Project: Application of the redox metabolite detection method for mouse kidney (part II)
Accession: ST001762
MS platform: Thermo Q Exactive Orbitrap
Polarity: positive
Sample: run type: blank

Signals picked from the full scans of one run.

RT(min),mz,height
0.55,297.192,2.0e6
0.55,444.270,1.4e6
0.55,364.189,9.1e5
0.55,361.233,8.3e5
0.65,375.228,1.0e6
0.65,347.218,9.3e5
0.65,350.196,8.4e5
0.65,284.180,6.5e5
0.67,285.200,1.6e7
0.67,382.201,2.8e6
0.67,536.166,7.5e5
0.70,252.123,6.8e5
0.75,433.255,1.0e6
0.75,363.212,7.9e5
0.75,394.223,6.2e5
0.77,428.276,1.1e7
0.77,130.159,3.9e6
0.77,305.186,9.0e5
0.80,354.239,1.8e6
0.80,212.106,1.1e6
0.80,518.323,7.6e5
0.84,454.291,6.7e5
0.87,359.237,1.1e6
0.89,451.280,2.3e6
0.89,257.185,1.1e6
0.89,394.189,9.9e5
0.92,104.071,2.2e7
0.92,414.260,1.3e6
0.94,437.228,8.7e5
1.01,286.203,1.3e6
1.01,424.186,6.5e5
1.04,398.265,2.0e6
1.09,401.195,3.6e6
1.09,358.249,1.3e6
1.09,331.222,9.5e5
1.09,90.091,8.7e5
1.09,405.206,7.1e5
1.11,429.279,3.0e6
1.11,308.185,1.1e6
1.11,322.201,1.0e6
1.11,270.181,1.0e6
1.11,354.191,9.8e5
1.11,246.170,7.5e5
1.11,420.319,6.5e5
1.11,316.175,6.5e5
1.13,283.165,1.6e6
1.13,370.234,1.4e6
1.13,383.185,1.2e6
1.16,456.286,7.7e5
1.18,544.458,1.0e6
1.18,261.131,6.6e5
1.21,285.181,3.6e6
1.21,323.196,1.4e6
1.21,307.201,1.1e6
1.21,325.176,6.9e5
1.23,284.197,1.0e8
1.23,171.113,6.7e7
1.23,194.085,3.1e7
1.23,104.071,2.6e7
1.23,190.107,2.6e7
1.23,286.212,1.9e7
1.23,377.243,7.4e6
1.23,358.234,6.5e6
1.23,400.244,5.3e6
1.23,306.181,4.6e6
1.23,240.170,3.7e6
1.23,383.217,2.8e6
1.23,257.152,2.2e6
1.23,368.425,1.7e6
1.23,406.222,1.7e6
1.23,328.223,1.5e6
1.23,214.099,1.4e6
1.23,318.155,1.3e6
1.23,389.243,1.2e6
1.23,423.249,9.8e5
1.23,405.173,8.6e5
1.23,283.213,7.9e5
1.23,329.186,7.7e5
1.23,360.362,7.1e5
1.23,412.247,6.8e5
1.23,392.171,6.6e5
1.23,392.192,6.5e5
1.23,322.165,6.0e5
1.23,402.199,6.0e5
1.26,445.165,1.4e6
1.26,370.186,1.3e6
1.26,244.133,7.5e5
1.35,309.217,1.9e6
1.38,656.253,1.3e6
1.40,353.207,1.1e6
1.40,144.982,1.0e6
1.45,127.087,1.3e6
1.45,244.118,9.2e5
1.45,324.144,8.4e5
1.45,246.133,7.4e5
1.45,384.221,7.1e5
1.47,74.096,3.3e7
1.47,332.185,8.9e6
1.47,420.332,1.3e6
1.47,327.206,7.7e5
1.50,241.154,2.3e7
1.50,264.159,4.4e6
1.50,191.111,2.4e6
1.50,261.159,1.5e6
1.50,313.190,1.5e6
1.50,361.212,1.3e6
1.50,295.165,1.2e6
1.50,242.284,8.8e5
1.50,331.201,8.1e5
1.50,183.102,5.9e5
1.52,378.247,1.8e6
1.52,326.207,8.2e5
1.52,239.129,6.6e5
1.55,149.023,1.5e6
1.57,347.197,7.8e5
1.57,297.147,7.0e5
1.57,300.144,6.6e5
1.62,486.281,1.3e6
1.62,401.248,1.2e6
1.62,257.169,8.8e5
1.62,187.126,8.2e5
1.62,232.118,6.0e5
1.64,280.154,8.0e5
1.67,309.181,1.0e6
1.67,195.121,9.6e5
1.67,268.154,6.4e5
1.69,343.206,2.7e6
1.69,212.084,1.3e6
1.69,212.087,1.1e6
1.69,307.184,8.8e5
1.69,241.144,8.1e5
1.72,74.097,2.8e7
1.72,313.176,8.3e6
1.72,262.144,4.9e6
1.72,399.213,2.6e6
1.72,257.150,2.4e6
1.72,198.112,1.4e6
1.72,330.217,1.2e6
1.72,516.426,1.2e6
1.72,369.202,8.7e5
1.72,299.208,7.2e5
1.72,435.249,6.6e5
1.74,104.071,2.7e7
1.74,256.165,6.3e6
1.74,409.245,3.9e6
1.74,419.316,2.1e6
1.74,344.218,2.1e6
1.74,365.207,1.6e6
1.74,336.180,1.6e6
1.74,228.123,1.4e6
1.74,392.218,9.4e5
1.74,488.395,6.4e5
1.74,226.107,5.9e5
1.77,260.128,3.1e6
1.77,158.081,1.0e6
1.77,260.149,5.9e5
1.79,74.096,2.6e7
1.79,261.121,2.4e6
1.79,193.134,2.2e6
1.79,86.060,1.9e6
1.79,172.097,1.9e6
1.79,238.155,1.5e6
1.79,217.107,9.9e5
1.79,240.136,8.7e5
1.79,319.186,6.5e5
1.81,212.095,1.8e8
1.81,239.139,9.9e7
1.81,172.116,6.0e6
1.81,234.077,5.7e6
1.81,315.158,5.2e6
1.81,423.183,3.6e6
1.81,327.170,1.8e6
1.81,477.271,1.4e6
1.81,416.239,1.2e6
1.81,225.123,1.1e6
1.81,151.087,9.3e5
1.81,142.086,6.7e5
1.84,342.202,1.5e7
1.84,194.118,7.7e6
1.84,213.094,9.5e5
1.84,229.155,7.8e5
1.84,147.080,7.5e5
1.84,237.123,7.5e5
1.84,386.228,6.8e5
1.84,388.197,6.7e5
1.84,218.139,6.0e5
1.89,124.087,1.8e7
2.01,140.082,3.4e6
2.01,179.093,1.1e6
2.04,124.087,2.0e7
2.04,88.076,4.0e6
2.04,236.074,1.7e6
2.04,87.055,8.0e5
2.04,119.086,7.7e5
2.04,113.035,6.2e5
2.06,477.271,2.7e6
2.06,365.207,1.5e6
2.06,435.249,1.1e6
2.06,193.095,7.1e5
2.09,312.228,2.3e7
